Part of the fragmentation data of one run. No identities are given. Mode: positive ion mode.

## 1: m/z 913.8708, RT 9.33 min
777.547 100
778.551 61
779.561 19
497.309 14
494.550 12
645.249 11
313.273 10
362.936 10
910.323 10
314.276 9

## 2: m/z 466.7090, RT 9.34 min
211.103 100
395.281 94
270.317 89
333.956 88
152.061 86
242.285 86
451.067 83
243.281 81
175.076 78
187.078 78

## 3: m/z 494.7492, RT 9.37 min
242.283 100
226.947 89
424.894 89
492.034 73
149.090 67
356.932 64
454.294 64
269.011 59
362.920 59
214.981 58

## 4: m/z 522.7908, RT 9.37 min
447.319 100
213.019 92
479.268 92
283.278 88
308.872 86
236.130 84
270.314 82
422.338 82
208.125 80
270.242 80

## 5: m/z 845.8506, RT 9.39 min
777.547 100
778.551 47
779.556 14
497.306 10
799.535 6
800.526 3
498.308 3
379.189 3
777.696 3
780.563 3

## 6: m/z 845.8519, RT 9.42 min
777.550 100
778.555 43
779.556 15
497.306 10
799.526 8
780.561 5
777.470 5
521.313 4
281.060 4
226.952 4

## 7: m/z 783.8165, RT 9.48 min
780.558 100
779.555 38
781.563 21
498.309 14
650.921 10
397.258 10
557.276 10
377.865 10
523.603 9
343.169 9

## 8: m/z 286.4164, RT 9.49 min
284.292 100
284.330 65
210.110 42
121.110 40
174.003 36
281.703 36
268.301 35
93.067 33
251.200 33
155.028 29

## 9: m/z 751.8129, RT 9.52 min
313.273 100
575.506 67
337.275 43
576.510 36
737.553 36
338.270 36
469.276 31
161.131 30
314.276 27
147.113 25

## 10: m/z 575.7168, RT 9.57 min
226.952 100
353.078 69
573.418 66
320.261 66
306.898 52
137.131 50
237.073 48
541.341 48
553.684 48
444.215 42

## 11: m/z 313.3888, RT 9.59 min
133.102 100
311.260 64
284.254 58
179.178 57
279.866 54
232.883 52
237.135 52
236.094 49
301.686 49
311.314 48

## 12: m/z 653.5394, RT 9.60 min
549.282 100
566.285 79
551.270 70
651.455 68
466.235 66
593.283 64
310.307 61
550.286 57
579.256 54
651.877 49

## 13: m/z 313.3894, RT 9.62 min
257.243 100
109.103 89
239.240 83
294.291 82
300.206 74
311.336 68
135.053 66
302.202 66
235.132 58
240.126 56

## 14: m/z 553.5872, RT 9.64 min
550.628 100
551.890 69
551.633 67
416.872 52
529.353 46
125.064 46
309.059 46
336.257 42
513.018 40
543.387 36

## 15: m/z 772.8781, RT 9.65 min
497.310 100
521.305 69
313.273 40
337.271 24
498.307 15
575.497 15
226.953 15
263.237 12
158.963 10
239.236 10

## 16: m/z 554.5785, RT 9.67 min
551.895 100
417.233 88
226.951 85
276.157 69
515.165 63
350.082 62
298.931 59
551.627 54
362.916 52
377.174 52

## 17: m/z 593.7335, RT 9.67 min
313.273 100
337.270 41
575.503 39
338.276 18
576.507 17
314.275 13
263.235 8
258.244 7
574.509 6
135.123 6

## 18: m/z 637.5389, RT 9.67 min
362.922 100
559.267 92
226.949 86
587.257 81
619.294 74
635.448 69
588.264 59
549.280 50
560.270 46
522.239 43

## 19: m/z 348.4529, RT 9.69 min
287.129 100
346.261 79
207.884 64

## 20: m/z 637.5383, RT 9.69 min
559.267 100
560.274 39
587.259 31
486.206 27
473.233 23
226.952 22
619.289 20
362.932 18
485.242 16
541.227 14

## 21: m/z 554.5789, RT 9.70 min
552.640 100
552.390 93
550.583 63
210.122 62
169.979 61
428.223 61
523.863 61
527.179 56
267.290 55
552.887 54

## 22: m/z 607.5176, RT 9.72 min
547.266 100
548.270 36
461.230 18
460.223 17
506.264 11
462.236 9
447.211 9
549.273 9
431.185 8
433.235 7

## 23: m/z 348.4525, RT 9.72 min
301.215 100
133.060 96
280.814 89

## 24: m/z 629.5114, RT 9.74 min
626.657 100
139.115 55
590.663 55
598.377 53
156.978 49
601.267 49
609.556 47
366.196 46
407.281 45
149.043 42

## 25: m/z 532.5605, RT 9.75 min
226.943 100
121.102 68
461.312 65
433.184 58
465.338 57
249.143 55
529.870 55
121.061 53
395.216 53
521.364 51

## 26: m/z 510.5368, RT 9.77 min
508.578 100
341.341 13
177.121 11
508.820 11
499.848 11
373.212 9
507.344 9
493.242 8
257.251 8
357.106 8

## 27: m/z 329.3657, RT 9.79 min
286.280 100
327.342 77
304.288 33
268.267 29
265.146 25
109.104 23
201.862 22
122.059 21
131.107 21
296.132 21

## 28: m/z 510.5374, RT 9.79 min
508.582 100
380.777 16
499.356 16
365.811 15
147.115 15
494.556 15
508.218 14
459.946 14
285.266 13
158.966 13

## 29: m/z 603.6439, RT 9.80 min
547.269 100
548.273 39
461.231 33
505.224 23
519.283 22
465.204 20
519.241 20
601.558 19
592.280 19
459.219 18

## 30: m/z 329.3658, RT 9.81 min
286.279 100
327.344 79
285.280 27
281.007 25
121.096 22
327.245 20
304.324 20
267.268 19
276.999 18
205.155 17

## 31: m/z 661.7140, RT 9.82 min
659.289 100
659.448 78
629.264 44
252.879 36
586.260 35
153.049 34
550.752 32
475.300 30
658.429 29
262.174 28

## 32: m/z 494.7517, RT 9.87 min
226.950 100
288.921 59
456.293 45
362.935 43
426.215 41
270.314 40
453.365 40
133.108 39
303.853 38
347.902 38

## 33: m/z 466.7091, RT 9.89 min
463.324 100
242.283 98
400.230 90
362.930 73
455.333 73
423.492 66
289.920 63
426.276 63
330.214 62
463.783 60

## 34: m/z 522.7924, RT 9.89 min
488.830 100
520.587 93
519.356 91
490.314 81
161.958 78
484.370 78
281.759 75
507.791 74
132.075 67
270.317 67

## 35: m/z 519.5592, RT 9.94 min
488.328 100
516.360 91
313.273 87
407.427 68
394.949 66
249.181 63
270.310 62
256.305 61
488.834 61
517.555 61

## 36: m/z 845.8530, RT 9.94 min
777.548 100
778.556 49
497.300 27
779.554 25
521.307 17
300.208 13
459.333 12
277.152 11
582.372 11
355.253 10

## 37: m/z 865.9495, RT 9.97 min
426.326 100
660.796 79
796.763 74
662.843 70
242.920 62
593.280 60
97.024 59
226.950 59
532.353 59
272.898 55

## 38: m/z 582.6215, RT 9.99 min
262.252 100
562.525 80
307.237 71
325.239 71
509.447 68
290.293 67
286.319 62
563.449 62
220.935 61
244.171 61

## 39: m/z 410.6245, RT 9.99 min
270.317 100
297.219 100
211.149 96
188.026 92
157.103 90
395.336 90
408.379 83
161.129 81
351.202 79
378.808 77

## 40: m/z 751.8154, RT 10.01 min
313.271 100
712.375 47
749.523 46
710.380 43
711.383 41
709.376 38
469.269 35
337.270 30
713.386 27
158.962 25

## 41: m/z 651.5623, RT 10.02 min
559.268 100
634.315 52
226.952 38
587.262 37
549.279 34
560.274 34
503.234 33
378.896 32
649.546 30
459.222 29

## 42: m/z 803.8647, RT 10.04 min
497.309 100
226.952 97
801.584 67
801.448 56
466.534 51
363.276 45
638.798 45
791.352 37
474.866 36
433.265 33

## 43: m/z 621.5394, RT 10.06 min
561.286 100
562.283 39
459.214 29
363.286 25
146.116 21
601.519 20
563.296 19
533.257 18
593.276 18
460.225 17

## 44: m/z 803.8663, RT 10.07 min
226.952 100
801.550 88
497.307 77
801.576 54
801.587 47
548.324 43
329.239 43
498.308 37
158.962 36
413.266 35

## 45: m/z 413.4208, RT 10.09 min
301.142 100
410.470 95
411.471 58
371.157 38
393.348 36
389.183 32
343.143 31
302.144 30
394.340 29
303.149 28

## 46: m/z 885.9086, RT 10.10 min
495.298 100
413.266 49
494.566 33
496.307 30
609.266 27
495.567 19
414.266 12
610.271 10
591.261 9
226.948 6

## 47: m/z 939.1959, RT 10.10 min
466.533 100
467.536 50
803.566 31
804.571 19
468.543 17
226.954 14
495.288 12
935.669 11
430.906 10
158.964 9

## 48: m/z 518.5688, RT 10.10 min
361.189 100
473.314 56
305.130 49
516.361 48
451.372 42
360.905 38
226.950 33
476.968 29
516.546 29
356.871 28

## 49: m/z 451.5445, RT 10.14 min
413.263 100
385.177 37
397.254 23
364.159 22
266.143 21
405.297 19
445.414 19
283.938 18
173.023 18
269.869 18

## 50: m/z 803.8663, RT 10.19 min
497.307 100
547.322 48
498.307 26
548.327 19
549.326 18
475.320 15
158.970 10
499.320 10
363.287 9
226.950 8

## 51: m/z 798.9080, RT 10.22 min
497.308 100
313.270 42
547.319 25
289.247 20
226.952 18
619.530 14
601.510 12
239.234 11
314.276 10
363.287 10

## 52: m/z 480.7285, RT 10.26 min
103.057 100
91.882 98
462.507 81
124.927 80
272.290 75
158.964 73
242.288 73
342.759 71
411.244 71
355.264 70

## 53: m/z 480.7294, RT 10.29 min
322.879 100
118.078 98
228.268 93
343.130 93
153.089 91
133.090 85
225.920 85
226.959 85
283.314 84
184.899 82

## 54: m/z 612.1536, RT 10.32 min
414.188 100
330.244 97
582.400 84
158.969 83
226.949 78
320.877 73
473.329 72
608.941 70
494.568 69
576.892 66

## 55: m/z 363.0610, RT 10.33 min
226.951 100
158.963 85
174.101 9
156.822 9
361.234 9
284.314 8
292.921 8
239.041 7
224.878 7
252.872 7

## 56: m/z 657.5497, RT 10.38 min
524.824 100
226.951 88
585.280 74
456.836 59
655.444 56
463.193 55
252.880 54
385.187 45
621.913 41
529.374 41

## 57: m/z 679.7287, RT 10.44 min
520.368 100
519.359 74
226.950 61
677.458 51
337.201 44
522.371 39
378.960 38
556.374 38
403.094 36
420.239 35

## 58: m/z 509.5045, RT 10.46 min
256.265 100
507.487 85
235.144 84
177.122 76
255.135 76
237.119 75
374.238 73
506.385 72
306.890 70
474.802 70

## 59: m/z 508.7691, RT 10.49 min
441.295 100
371.159 88
226.951 64
424.145 49
255.285 48
393.185 44
506.472 44
383.975 44
442.311 43
184.887 42

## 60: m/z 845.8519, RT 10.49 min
777.549 100
778.555 32
497.304 26
779.557 20
427.284 15
430.911 13
799.513 11
242.932 11
521.301 11
116.138 10

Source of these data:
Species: Cyanobacteria
Acquired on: maXis
Preparation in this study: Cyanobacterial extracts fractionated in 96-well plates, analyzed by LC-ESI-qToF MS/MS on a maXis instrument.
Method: LC-ESI-qToF MS/MS, maXis
Dataset: Cyanobacteria
Repository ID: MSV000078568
